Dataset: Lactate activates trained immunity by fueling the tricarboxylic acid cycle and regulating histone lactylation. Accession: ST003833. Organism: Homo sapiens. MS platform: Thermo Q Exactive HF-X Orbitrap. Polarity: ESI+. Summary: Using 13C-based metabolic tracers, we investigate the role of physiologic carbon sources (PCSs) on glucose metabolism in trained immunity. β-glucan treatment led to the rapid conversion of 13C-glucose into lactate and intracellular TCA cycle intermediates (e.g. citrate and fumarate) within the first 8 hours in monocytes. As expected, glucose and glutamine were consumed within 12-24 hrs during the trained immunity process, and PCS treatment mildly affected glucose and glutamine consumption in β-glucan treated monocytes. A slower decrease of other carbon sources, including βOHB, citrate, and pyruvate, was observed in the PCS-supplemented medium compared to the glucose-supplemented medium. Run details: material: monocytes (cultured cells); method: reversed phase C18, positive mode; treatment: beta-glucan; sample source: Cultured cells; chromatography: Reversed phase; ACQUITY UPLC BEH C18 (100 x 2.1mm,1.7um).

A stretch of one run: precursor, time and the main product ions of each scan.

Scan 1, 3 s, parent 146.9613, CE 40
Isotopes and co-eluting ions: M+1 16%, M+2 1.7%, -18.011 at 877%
64.927;0.348
75.037;0.387
90.948;0.347
91.054;0.877
119.086;1.000
119.968;0.413
120.965;0.566

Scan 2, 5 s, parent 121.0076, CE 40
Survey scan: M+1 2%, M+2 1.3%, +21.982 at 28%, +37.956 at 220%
65.893;0.022
77.907;0.026
78.997;0.083
79.054;0.032
91.054;0.031
92.962;0.024
93.070;0.044
95.049;0.058
97.008;1.000
103.054;0.048
111.023;0.777

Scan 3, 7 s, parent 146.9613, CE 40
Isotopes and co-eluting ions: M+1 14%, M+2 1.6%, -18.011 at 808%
105.939;0.407
116.982;0.463
119.085;1.000

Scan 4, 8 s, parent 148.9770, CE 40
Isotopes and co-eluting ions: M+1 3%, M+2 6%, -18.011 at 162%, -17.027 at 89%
65.039;0.569
97.008;0.754
111.023;0.648
121.029;1.000
121.040;0.346
125.003;0.310
143.927;0.219

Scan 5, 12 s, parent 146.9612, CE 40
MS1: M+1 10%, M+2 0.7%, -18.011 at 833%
72.878;0.477
82.000;0.421
91.054;0.501
112.018;0.534
119.086;1.000
119.967;0.659
120.975;0.561

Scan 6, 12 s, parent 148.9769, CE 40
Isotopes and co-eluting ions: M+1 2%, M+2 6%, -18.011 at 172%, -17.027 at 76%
65.039;0.621
97.008;0.786
111.023;0.823
121.028;1.000
121.040;0.413
125.003;0.554
140.126;0.228
143.927;0.307

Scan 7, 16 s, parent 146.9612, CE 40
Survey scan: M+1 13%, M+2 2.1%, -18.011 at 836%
54.985;0.357
91.054;0.833
97.008;0.397
119.085;1.000
120.965;0.608

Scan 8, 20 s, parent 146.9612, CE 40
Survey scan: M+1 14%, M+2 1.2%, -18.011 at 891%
57.958;0.572
91.054;0.800
119.085;1.000
120.965;0.945
120.982;0.572
123.964;0.810
135.049;0.587

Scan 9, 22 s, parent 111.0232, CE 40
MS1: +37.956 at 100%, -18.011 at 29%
52.064;0.263
68.050;0.336
69.045;0.349
69.934;0.707
70.942;0.489
82.053;0.388
83.049;0.678
83.060;1.000
88.952;0.542
93.045;0.629
97.040;0.445
101.025;0.298
106.004;0.802

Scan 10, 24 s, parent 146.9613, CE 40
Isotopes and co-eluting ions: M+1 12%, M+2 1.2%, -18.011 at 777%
91.054;0.940
93.113;0.390
119.086;1.000
120.965;0.673
141.932;0.481

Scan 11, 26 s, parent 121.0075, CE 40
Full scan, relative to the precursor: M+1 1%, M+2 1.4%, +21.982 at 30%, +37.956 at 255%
52.078;0.022
55.000;0.020
78.997;0.089
79.054;0.039
80.010;0.027
90.096;0.025
91.054;0.027
93.070;0.049
95.049;0.032
97.008;1.000
103.054;0.052
111.023;0.700

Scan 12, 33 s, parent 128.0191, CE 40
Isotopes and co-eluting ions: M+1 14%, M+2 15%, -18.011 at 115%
57.045;0.477
58.460;0.376
60.247;0.317
61.181;0.298
63.777;0.354
69.392;0.335
86.699;0.368
90.828;0.417
101.020;0.377
101.194;0.352
110.568;0.358
119.030;1.000
122.453;0.396
123.502;0.361
125.289;0.338

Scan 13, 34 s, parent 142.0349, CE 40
55.935;0.138
56.942;0.573
72.937;0.683
74.953;0.028
90.948;0.302
108.958;0.063
113.964;1.000
118.943;0.026
118.967;0.026
128.951;0.033
131.974;0.718
136.953;0.045

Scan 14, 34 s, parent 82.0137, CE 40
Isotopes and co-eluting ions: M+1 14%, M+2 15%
55.055;0.133
56.965;0.698
66.891;0.130
67.913;0.110
71.029;1.000
80.034;0.350

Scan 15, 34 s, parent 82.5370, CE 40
55.055;0.871
56.050;0.633
59.895;0.257
68.940;0.252
71.029;1.000
80.034;0.364

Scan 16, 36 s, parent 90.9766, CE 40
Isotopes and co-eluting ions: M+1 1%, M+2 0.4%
59.021;0.988
60.860;0.920
65.531;1.000
69.797;0.973
72.956;0.900

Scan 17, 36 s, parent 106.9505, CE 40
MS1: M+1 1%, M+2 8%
79.054;0.619
88.071;0.317
97.008;1.000

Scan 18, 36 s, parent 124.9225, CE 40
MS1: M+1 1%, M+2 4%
55.935;1.000
69.898;0.334
92.860;0.319
96.928;0.780
97.028;0.451
106.133;0.334
109.076;0.551
118.002;0.342
124.923;0.755

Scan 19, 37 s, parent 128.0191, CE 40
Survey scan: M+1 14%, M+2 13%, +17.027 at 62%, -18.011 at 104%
82.065;0.314
84.081;1.000
128.018;0.263

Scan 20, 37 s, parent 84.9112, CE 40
84.081;0.016
84.911;1.000
84.960;0.007
85.084;0.005

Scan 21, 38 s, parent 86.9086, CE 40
69.034;0.007
70.029;0.008
86.909;1.000

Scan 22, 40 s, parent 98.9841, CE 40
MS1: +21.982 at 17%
98.984;1.000

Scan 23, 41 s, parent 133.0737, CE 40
74.024;0.024
87.055;0.027
88.059;0.047
90.055;0.539
91.058;1.000
92.059;0.031
115.070;0.036
133.074;0.122

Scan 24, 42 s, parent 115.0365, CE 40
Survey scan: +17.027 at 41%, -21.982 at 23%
70.065;1.000

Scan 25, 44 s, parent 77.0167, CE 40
59.990;1.000
77.017;0.382

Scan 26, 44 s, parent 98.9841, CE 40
98.984;1.000

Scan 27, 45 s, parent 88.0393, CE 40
88.039;0.010
88.076;1.000

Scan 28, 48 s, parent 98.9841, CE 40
98.984;1.000

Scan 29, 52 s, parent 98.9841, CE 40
98.984;1.000

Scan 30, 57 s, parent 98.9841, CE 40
98.984;1.000

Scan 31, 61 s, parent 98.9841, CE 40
98.984;1.000

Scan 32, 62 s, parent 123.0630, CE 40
78.034;0.047
80.049;1.000
96.044;0.304
106.029;0.061

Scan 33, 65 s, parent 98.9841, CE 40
57.935;0.013
98.984;1.000

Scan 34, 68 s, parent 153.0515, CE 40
55.029;0.045
82.040;0.049
110.035;1.000
128.046;0.136
136.014;0.111

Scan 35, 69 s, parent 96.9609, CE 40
55.935;1.000
69.034;0.037
72.937;0.032
90.948;0.024

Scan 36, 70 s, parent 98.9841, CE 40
57.935;0.014
98.984;1.000

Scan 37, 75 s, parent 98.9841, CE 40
57.935;0.017
98.984;1.000

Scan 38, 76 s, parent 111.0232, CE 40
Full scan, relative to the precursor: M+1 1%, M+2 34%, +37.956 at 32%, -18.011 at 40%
55.054;0.486
56.965;0.653
68.049;0.514
68.997;0.403
69.045;0.444
69.070;0.394
69.934;0.342
70.065;0.334
70.942;0.645
74.994;0.270
82.053;0.342
83.049;0.285
83.060;1.000
88.093;0.257
88.953;0.469
93.045;0.694
100.903;0.318
101.025;0.286
106.004;0.285

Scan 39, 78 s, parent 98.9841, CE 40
57.935;0.019
98.984;1.000

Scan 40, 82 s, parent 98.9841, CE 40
57.935;0.024
98.984;1.000
